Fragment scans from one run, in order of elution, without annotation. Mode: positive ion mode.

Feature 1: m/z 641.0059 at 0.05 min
455.9860	6
582.0178	7
602.0220	100
603.0276	19
641.0114	5

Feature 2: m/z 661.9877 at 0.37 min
477.9967	5
540.0027	10
602.0201	14
622.0255	100

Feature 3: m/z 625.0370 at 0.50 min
477.9892	4
540.0060	11
622.0295	100
623.0328	18

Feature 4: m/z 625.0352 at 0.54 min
540.0056	10
622.0291	100
623.0323	17

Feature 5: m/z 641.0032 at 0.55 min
435.9852	4
518.0043	5
540.0106	9
562.0091	4
582.0197	11
602.0214	100
603.0276	15
622.0292	7
641.0012	11

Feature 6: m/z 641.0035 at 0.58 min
455.9827	8
518.0018	8
562.0053	6
582.0203	7
602.0226	100
603.0287	20
622.0351	10
640.9995	15

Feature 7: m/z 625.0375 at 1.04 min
477.9880	4
540.0056	10
622.0289	100
623.0316	18

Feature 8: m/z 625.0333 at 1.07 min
477.9882	4
540.0053	11
622.0292	100
623.0316	18

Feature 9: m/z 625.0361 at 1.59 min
477.9885	4
540.0059	10
622.0291	100
623.0317	18

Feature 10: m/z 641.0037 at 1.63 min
518.0073	13
582.0156	13
602.0239	100
603.0275	14
640.9957	8

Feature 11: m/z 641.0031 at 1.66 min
455.9816	5
477.9950	5
537.9964	5
540.0032	5
582.0212	10
601.9493	5
602.0235	100
603.0296	18
622.0364	8
637.9874	5
641.0125	7

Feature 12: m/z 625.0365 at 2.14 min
540.0059	10
622.0295	100
623.0320	17

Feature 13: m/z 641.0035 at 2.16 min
455.9924	5
477.9793	4
538.0034	4
583.0137	5
602.0231	100
603.0253	15
604.0324	6
622.0263	6
637.9640	5
641.0020	6

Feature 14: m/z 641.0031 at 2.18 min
459.9905	4
477.9942	4
519.9952	5
538.0029	6
540.0040	13
582.0101	7
602.0229	100
603.0275	20
604.0248	5
622.0244	5
641.0055	6

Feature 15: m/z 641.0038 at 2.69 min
517.9989	8
540.0071	12
542.0032	4
582.0166	7
601.9277	6
602.0240	100
603.0239	13
637.9903	5

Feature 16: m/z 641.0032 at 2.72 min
455.9563	4
518.0087	7
538.0184	5
540.0015	6
582.0228	10
602.0222	100
603.0294	17
622.0261	9
637.9808	6
640.9992	7

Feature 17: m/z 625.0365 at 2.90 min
540.0058	10
622.0291	100
623.0318	19

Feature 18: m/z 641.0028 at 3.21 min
540.0063	8
562.0054	6
582.0156	8
602.0217	100
603.0282	22
604.0225	4
622.0254	5
637.9697	7
640.9970	5

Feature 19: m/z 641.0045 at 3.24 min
518.0008	7
538.0023	5
540.0015	10
542.0056	6
562.0095	6
582.0175	6
602.0208	100
603.0309	14
637.9667	5
641.0004	5

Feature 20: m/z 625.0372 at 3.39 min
540.0054	10
622.0292	100
623.0316	17

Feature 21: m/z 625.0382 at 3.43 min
540.0056	10
622.0292	100
623.0317	18

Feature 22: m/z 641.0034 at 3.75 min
518.0009	6
540.0029	13
582.0163	9
602.0207	100
603.0187	8
622.0364	7
640.9983	12

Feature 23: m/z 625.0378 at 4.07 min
477.9887	4
540.0060	10
622.0296	100
623.0325	17

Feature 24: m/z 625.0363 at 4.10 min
540.0060	10
622.0294	100
623.0317	18

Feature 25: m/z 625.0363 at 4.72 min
477.9889	4
540.0060	11
622.0294	100
623.0319	18

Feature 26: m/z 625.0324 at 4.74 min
540.0057	10
622.0294	100
623.0327	18

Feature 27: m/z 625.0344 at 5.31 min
540.0053	10
622.0291	100
623.0316	18

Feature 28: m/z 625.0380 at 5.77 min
540.0056	10
622.0294	100
623.0320	18

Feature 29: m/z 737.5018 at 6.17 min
184.0729	37
622.0335	5
737.5031	100

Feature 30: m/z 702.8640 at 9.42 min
90.9772	6
158.9640	30
184.0719	13
226.9067	6
226.9498	100
227.9504	5
252.8746	6
294.9404	6
362.9255	13
430.9108	8

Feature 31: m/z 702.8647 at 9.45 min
90.9758	7
158.9624	24
184.0739	8
216.9226	5
226.9514	100
252.8782	5
294.9377	6
362.9226	11

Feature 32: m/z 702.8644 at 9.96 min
90.9769	9
129.9875	5
158.9637	24
226.9504	100
265.9601	6
294.9375	7
362.9265	14
430.9123	7

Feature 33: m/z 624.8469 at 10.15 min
477.9882	4
540.0048	11
622.0292	100
623.0330	18

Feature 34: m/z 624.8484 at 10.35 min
226.9519	5
477.9899	4
540.0060	10
622.0289	100
623.0310	15

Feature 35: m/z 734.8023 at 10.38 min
90.9761	6
129.9861	7
158.9630	22
216.9238	8
218.9211	8
226.9503	100
265.9630	17
294.9336	5
362.9269	12
430.9169	5

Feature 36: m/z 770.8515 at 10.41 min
90.9783	7
129.9865	6
158.9628	16
226.9503	100
265.9614	18
294.9330	9
362.9256	26
430.9157	16

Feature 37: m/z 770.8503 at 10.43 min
90.9778	8
129.9881	4
158.9637	16
226.9503	100
227.9553	4
265.9615	10
294.9390	8
362.9283	15
430.9127	14

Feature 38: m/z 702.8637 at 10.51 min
90.9765	13
129.9872	5
158.9643	29
226.9515	100
227.9535	9
265.9600	8
294.9395	7
362.9244	10
430.9099	7

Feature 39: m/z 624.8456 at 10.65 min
226.9496	5
477.9899	4
540.0049	11
622.0292	100
623.0316	15

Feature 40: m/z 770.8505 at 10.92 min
158.9630	22
226.9501	100
265.9591	9
294.9366	7
362.9270	20
430.9115	16

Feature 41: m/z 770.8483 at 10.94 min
90.9777	6
158.9634	18
226.9507	100
227.9525	4
265.9611	11
294.9382	7
362.9244	19
430.9134	14

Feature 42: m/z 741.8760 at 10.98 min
90.9784	11
129.9876	15
158.9625	21
197.9745	8
200.9511	10
216.9233	9
226.9502	81
227.9549	4
265.9622	100
266.9588	6
304.9727	5
336.9179	7
362.9260	9
401.9362	12
469.9315	5

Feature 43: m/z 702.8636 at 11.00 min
90.9762	7
158.9630	25
226.9507	100
227.9533	5
265.9612	5
294.9374	4
362.9242	12
430.9117	7

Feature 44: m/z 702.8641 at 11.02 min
90.9770	6
129.9873	5
158.9624	20
226.9506	100
227.9539	4
265.9622	6
294.9400	5
362.9252	14
430.9108	4

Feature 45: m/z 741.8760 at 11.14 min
90.9769	7
129.9868	25
158.9637	22
197.9739	10
200.9503	5
216.9203	6
226.9507	87
265.9628	100
266.9669	5
336.9247	4
362.9249	9
401.9383	11
430.9062	5

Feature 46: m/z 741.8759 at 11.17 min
129.9864	24
158.9650	24
197.9754	8
200.9544	7
216.9237	5
226.9513	85
227.9516	4
228.9553	5
265.9622	100
266.9655	5
294.9331	8
304.9716	5
362.9292	12
401.9330	12
430.9096	5
447.9037	4
469.9303	4

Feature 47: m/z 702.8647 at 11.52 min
90.9769	6
158.9635	22
226.9510	100
227.9531	4
265.9625	6
294.9373	7
362.9253	13
430.9147	7

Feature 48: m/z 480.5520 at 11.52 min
90.9773	4
480.5500	100

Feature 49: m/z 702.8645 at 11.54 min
90.9772	9
158.9637	23
226.9508	100
227.9541	4
265.9604	4
294.9384	6
362.9268	16
430.9110	6

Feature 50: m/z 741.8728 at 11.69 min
90.9780	7
129.9872	28
158.9631	19
197.9755	15
226.9513	75
265.9626	100
266.9700	7
304.9714	6
333.9518	9
362.9222	12
401.9331	15
402.9423	5
469.9264	5

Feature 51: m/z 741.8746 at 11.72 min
90.9785	5
129.9871	25
158.9643	17
197.9750	14
200.9534	8
226.9510	85
265.9612	100
266.9671	5
294.9350	5
333.9462	4
362.9241	8
401.9380	15
430.9115	7

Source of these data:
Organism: Mus musculus
Mass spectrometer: impact
Preparation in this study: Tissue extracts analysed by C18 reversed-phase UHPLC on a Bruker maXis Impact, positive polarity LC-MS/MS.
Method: C18 RP-UHPLC positive maXis Impact
Treatment: GBS colonization
Material: vagina
Accession: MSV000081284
